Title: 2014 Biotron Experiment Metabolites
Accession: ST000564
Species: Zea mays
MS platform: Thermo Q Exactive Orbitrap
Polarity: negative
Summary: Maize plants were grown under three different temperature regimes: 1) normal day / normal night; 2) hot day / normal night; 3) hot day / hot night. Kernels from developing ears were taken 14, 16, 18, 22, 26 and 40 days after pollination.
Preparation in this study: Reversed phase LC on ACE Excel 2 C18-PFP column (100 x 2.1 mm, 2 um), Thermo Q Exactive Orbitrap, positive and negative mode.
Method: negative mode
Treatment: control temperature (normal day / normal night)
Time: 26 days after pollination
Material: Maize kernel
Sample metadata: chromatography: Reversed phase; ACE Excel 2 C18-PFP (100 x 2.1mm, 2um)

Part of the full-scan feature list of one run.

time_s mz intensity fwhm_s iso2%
4 118.0160 1.1e7 1 -
4 93.0205 3.5e6 1 -
4 136.0266 2.8e6 1 -
4 117.0209 2.7e6 2 -
4 108.0316 2.2e6 1 -
4 107.0363 2.0e6 1 -
4 94.0045 1.5e6 2 -
4 160.0377 1.5e6 2 -
4 135.0427 1.5e6 1 -
4 111.0313 1.4e6 1 -
4 132.0318 1.4e6 1 -
4 112.0154 1.4e6 1 -
4 90.0094 1.3e6 2 -
4 145.0271 1.2e6 1 -
4 142.0160 1.2e6 1 -
4 120.0318 1.1e6 2 -
4 109.0157 8.9e5 1 -
4 106.0410 8.4e5 2 -
4 150.0423 7.8e5 2 -
4 121.0157 7.6e5 1 -
4 135.0315 7.2e5 1 -
4 131.0364 6.9e5 2 -
4 133.0271 6.2e5 1 -
4 128.0104 5.8e5 1 -
4 144.0317 5.3e5 1 -
4 123.0315 5.3e5 1 -
4 96.0201 5.0e5 1 -
4 108.0203 4.6e5 2 -
4 119.0364 4.5e5 2 -
5 116.9284 7.9e6 1 -
5 102.9565 9.4e5 1 -
5 88.0035 5.2e5 3 -
5 190.9281 8.2e6 1 5
5 187.9286 6.4e6 1 1
5 146.9386 5.6e6 1 -
5 143.9389 3.6e6 1 2
5 258.9158 1.4e6 1 -
5 184.9289 1.3e6 1 -
5 180.8994 1.2e6 2 -
5 308.8639 9.3e5 1 -
5 140.9393 9.1e5 1 -
5 326.9026 7.8e5 2 -
5 136.9099 6.7e5 2 -
5 336.8589 6.5e5 1 -
5 255.9164 5.8e5 1 -
5 394.8906 5.0e5 1 -
6 134.0471 6.9e5 3 -
6 125.0244 5.7e5 3 -
6 101.0241 5.6e5 3 -
6 174.9558 4.0e6 33 -
6 161.0455 1.3e6 11 -
6 207.0509 1.1e6 11 2
7 100.0036 8.3e5 14 -
8 89.0240 4.8e5 20 -
9 92.0249 8.6e5 9 -
10 112.9990 1.0e6 45 -
10 91.0032 3.9e6 6 -
14 91.0031 4.6e6 4 -
15 88.9875 6.5e6 10 -
15 87.0082 5.0e5 41 -
16 242.9434 9.2e5 33 -
19 88.9875 6.5e6 3 -
19 91.0031 4.6e6 5 -
22 91.0031 4.7e6 4 -
25 91.0031 4.8e6 5 -
28 88.9875 8.0e6 10 -
29 164.9569 5.8e5 34 -
32 248.9603 6.4e5 34 -
33 112.9855 8.8e6 35 -
33 96.9692 8.0e5 35 -
33 198.9360 1.2e6 35 -
33 172.9370 5.3e5 34 -
34 88.9875 8.2e6 5 -
34 200.9652 1.3e6 30 -
34 156.9752 8.8e5 29 -
34 110.9697 5.9e5 30 -
34 116.9827 5.8e5 31 -
34 91.0031 4.9e6 6 -
36 91.0031 4.8e6 3 -
39 168.8360 5.6e5 3 -
39 224.9502 4.5e5 3 16
39 170.8329 7.7e5 2 55
39 294.9532 7.1e5 4 14
40 148.9495 6.3e5 4 43
40 114.9885 4.5e5 3 16
40 158.9785 1.9e7 3 15
40 130.9836 2.1e6 3 15
40 156.9626 1.4e6 3 16
40 386.9393 9.8e5 2 36
40 340.9457 7.9e5 2 30
40 246.9593 7.1e5 3 -
40 290.9479 6.1e5 3 13
40 270.9430 4.5e5 2 -
40 272.9591 6.9e6 2 26
40 288.9367 6.3e5 3 15
40 244.9636 5.3e5 2 -
40 134.8753 4.6e5 3 -
40 136.8720 4.5e5 3 30
40 180.8619 4.2e5 3 34
41 226.9661 3.2e6 4 -
41 180.9732 2.1e6 1 -
41 152.9784 1.2e6 1 -
41 178.9775 1.1e6 1 -
41 206.9725 4.6e5 1 -
41 228.9634 4.3e5 4 -
41 242.9397 3.0e6 2 -
41 310.9273 9.1e5 2 20
41 244.9375 5.9e5 2 -
41 440.8822 5.3e5 1 41
42 326.9010 1.9e6 2 26
42 394.8887 9.4e5 2 24
42 410.8632 1.4e6 2 36
42 216.9392 9.4e5 6 8
42 196.9470 1.3e6 3 8
42 172.9491 6.2e5 4 -
43 280.9079 2.3e6 3 13
43 364.8699 1.6e6 3 21
43 548.7669 1.3e6 2 40
43 448.8314 8.7e5 3 30
43 532.7916 8.1e5 2 37
43 616.7540 4.9e5 2 45
43 296.8820 6.2e6 3 21
43 380.8432 3.6e6 3 27
43 212.9206 3.0e6 3 15
43 464.8053 1.7e6 3 36
43 96.9597 1.1e6 2 -
43 632.7260 6.3e5 2 61
43 302.8385 5.4e5 2 -
43 128.9596 3.7e7 3 7
44 386.8094 1.2e6 2 24
44 348.8531 1.1e6 2 21
44 302.8477 1.0e6 2 -
44 470.7711 7.0e5 2 34
44 370.8355 4.7e5 2 -
44 554.7327 4.6e5 1 -
44 180.9311 7.8e6 2 7
44 264.8923 1.6e6 2 15
44 164.9568 1.2e6 3 -
44 342.9830 8.0e5 3 7
44 400.8254 4.6e5 2 -
45 187.9964 2.7e6 2 8
45 118.9307 1.0e6 2 -
45 316.8636 6.9e5 2 -
45 215.0075 1.0e6 2 5
45 172.0224 8.2e5 2 -
45 239.9676 6.3e5 2 -
45 247.0337 4.4e5 1 -
45 104.0350 1.0e7 2 -
45 154.0621 9.5e6 2 -
45 173.1043 2.0e6 2 -
45 284.0987 1.3e6 2 -
45 170.9020 1.0e6 4 -
45 253.9474 7.9e5 2 -
45 305.9185 6.4e5 2 -
45 266.9788 5.1e5 2 -
46 96.9692 1.4e7 4 -
46 131.0462 1.2e7 2 -
46 286.1135 3.0e6 2 -
46 232.9023 2.5e6 4 -
46 113.0354 6.9e5 2 -
46 215.9914 6.1e5 2 -
46 205.9624 5.5e5 3 -
46 368.8354 5.5e5 3 -
46 403.8955 5.4e5 2 -
46 78.9585 5.3e5 3 -
46 267.9623 2.3e6 3 8
46 114.0196 9.8e5 3 -
46 313.1244 9.2e5 3 -
46 330.8793 7.9e5 3 -
46 259.9811 4.4e5 3 -
46 194.9464 4.3e6 3 -
46 230.0067 2.0e6 5 -
46 176.9358 1.2e6 4 -
46 303.0235 1.2e6 2 7
46 356.9994 9.5e5 3 -
46 251.9888 6.4e5 6 -
46 186.9647 5.9e5 3 -
46 101.0240 5.5e5 2 -
46 349.0542 4.3e5 4 -
47 132.0303 1.9e8 3 1
47 259.0217 7.7e6 5 -
47 280.9939 2.2e6 3 6
47 171.0062 2.2e6 4 -
47 88.0399 1.7e6 3 -
47 229.0116 1.1e6 4 -
47 316.0548 8.1e5 3 -
47 394.9543 6.9e5 4 -
47 222.0615 6.4e5 4 -
47 277.0693 5.8e5 2 -
47 305.0639 5.0e5 2 -
47 116.9828 4.4e5 6 -
47 145.0617 6.8e7 3 1
47 243.0386 3.5e6 3 4
47 319.1146 2.6e6 3 -
47 115.0034 1.8e6 3 -
47 314.1095 1.5e6 3 -
47 127.0514 1.4e6 3 -
47 329.0867 7.0e5 2 -
47 218.9941 6.8e5 3 -
47 241.0928 6.7e5 3 -
